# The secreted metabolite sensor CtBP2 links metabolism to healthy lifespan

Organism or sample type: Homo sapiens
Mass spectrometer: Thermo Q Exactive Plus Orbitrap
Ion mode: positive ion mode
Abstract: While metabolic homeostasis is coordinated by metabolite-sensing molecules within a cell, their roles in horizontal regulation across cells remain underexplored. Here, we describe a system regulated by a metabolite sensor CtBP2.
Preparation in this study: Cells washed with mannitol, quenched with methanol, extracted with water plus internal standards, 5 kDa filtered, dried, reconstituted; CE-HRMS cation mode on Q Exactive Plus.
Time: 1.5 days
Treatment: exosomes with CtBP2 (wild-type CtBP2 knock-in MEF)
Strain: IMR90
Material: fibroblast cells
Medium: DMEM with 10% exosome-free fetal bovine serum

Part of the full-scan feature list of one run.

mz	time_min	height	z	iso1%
76.039	6.58	8.2e6	-	-
162.112	6.59	2.6e5	-	-
659.984	6.59	1.7e5	1	12
162.112	6.63	2.5e6	1	0
163.116	6.65	2.0e5	1	3
646.627	6.67	1.6e5	-	-
227.605	6.71	1.6e5	2	20
170.081	6.72	2.4e5	-	-
770.732	6.73	2.2e5	1	5
770.565	6.73	1.6e5	3	119
163.084	6.77	2.3e5	-	-
145.576	6.77	1.6e5	-	-
325.160	6.79	3.7e6	1	13
163.585	6.79	2.2e5	2	12
163.107	6.79	2.2e5	1	6
144.138	6.80	2.2e5	1	7
272.621	6.84	5.4e5	2	21
129.066	6.85	9.6e5	1	6
129.066	6.86	1.1e6	1	5
168.065	6.86	2.5e5	1	7
132.076	6.91	1.2e7	1	0
133.080	6.93	1.1e6	1	2
263.146	6.93	7.3e5	1	9
133.073	6.93	2.7e5	1	4
132.077	6.94	2.2e7	1	0
184.169	6.94	6.8e5	1	10
828.089	6.94	3.5e5	1	5
710.077	6.94	2.5e5	-	-
709.934	6.94	2.2e5	-	-
710.220	6.94	1.7e5	-	-
709.791	6.94	1.6e5	1	9
65.060	6.95	3.6e5	1	3
827.922	6.95	2.6e5	3	135
828.423	6.95	2.4e5	-	-
147.076	6.96	3.1e5	1	5
279.629	6.97	2.9e5	1	5
557.817	7.02	2.4e5	1	3
557.566	7.02	1.9e5	2	80
204.123	7.06	4.5e6	1	10
91.058	7.06	4.2e5	1	3
173.092	7.06	2.3e5	1	6
90.055	7.07	2.9e7	1	3
158.154	7.07	1.0e6	1	9
90.055	7.08	3.4e7	1	3
91.058	7.08	1.1e6	1	1
179.102	7.08	6.7e5	1	7
90.055	7.09	3.0e7	1	3
622.036	7.09	6.2e5	1	22
65.060	7.09	3.5e5	-	-
90.055	7.09	2.4e7	1	4
622.029	7.10	1.2e6	1	11
163.071	7.16	1.7e5	1	5
202.178	7.20	2.9e5	-	-
203.183	7.22	1.4e6	-	-
308.631	7.22	3.8e5	2	23
202.180	7.23	2.1e7	1	15
65.060	7.26	4.0e5	1	2
218.138	7.28	9.0e5	1	11
90.055	7.29	2.6e5	-	-
291.129	7.38	1.8e5	-	-
202.180	7.41	6.5e5	-	-
90.055	7.41	2.9e5	-	-
337.142	7.41	2.5e5	2	27
291.129	7.41	1.0e6	1	11
150.969	7.41	1.7e5	1	2
175.108	7.44	1.8e5	1	8
177.087	7.47	1.5e5	1	6
232.154	7.48	3.9e5	1	11
276.155	7.54	1.6e5	-	-
276.155	7.57	6.8e5	1	12
104.071	7.57	5.1e5	1	5
246.170	7.57	3.3e5	1	17
138.581	7.57	1.6e5	-	-
244.110	7.58	3.5e6	2	25
487.213	7.59	9.8e5	1	18
145.049	7.59	2.0e5	1	6
325.160	7.60	5.8e5	1	11
189.123	7.64	3.6e5	1	7
132.077	7.67	1.8e5	-	-
246.206	7.67	1.9e5	-	-
246.206	7.70	9.1e5	-	-
229.118	7.71	2.1e5	1	10
191.066	7.72	1.7e5	-	-
268.104	7.73	3.1e5	1	20
268.104	7.74	6.6e5	1	10
191.066	7.75	2.2e6	1	0
248.222	7.75	4.3e5	-	-
132.077	7.75	2.2e5	1	4
247.209	7.75	1.7e5	1	4
248.222	7.77	9.2e5	1	14
118.086	7.77	1.6e5	-	-
205.082	7.78	1.8e6	1	7
132.077	7.78	2.5e5	1	4
223.074	7.79	3.9e6	1	16
72.081	7.79	1.5e5	-	-
223.074	7.80	8.7e6	1	7
203.139	7.80	2.9e5	1	8
119.089	7.82	3.0e6	1	2
72.081	7.82	2.4e6	1	5
118.086	7.83	5.1e7	1	5
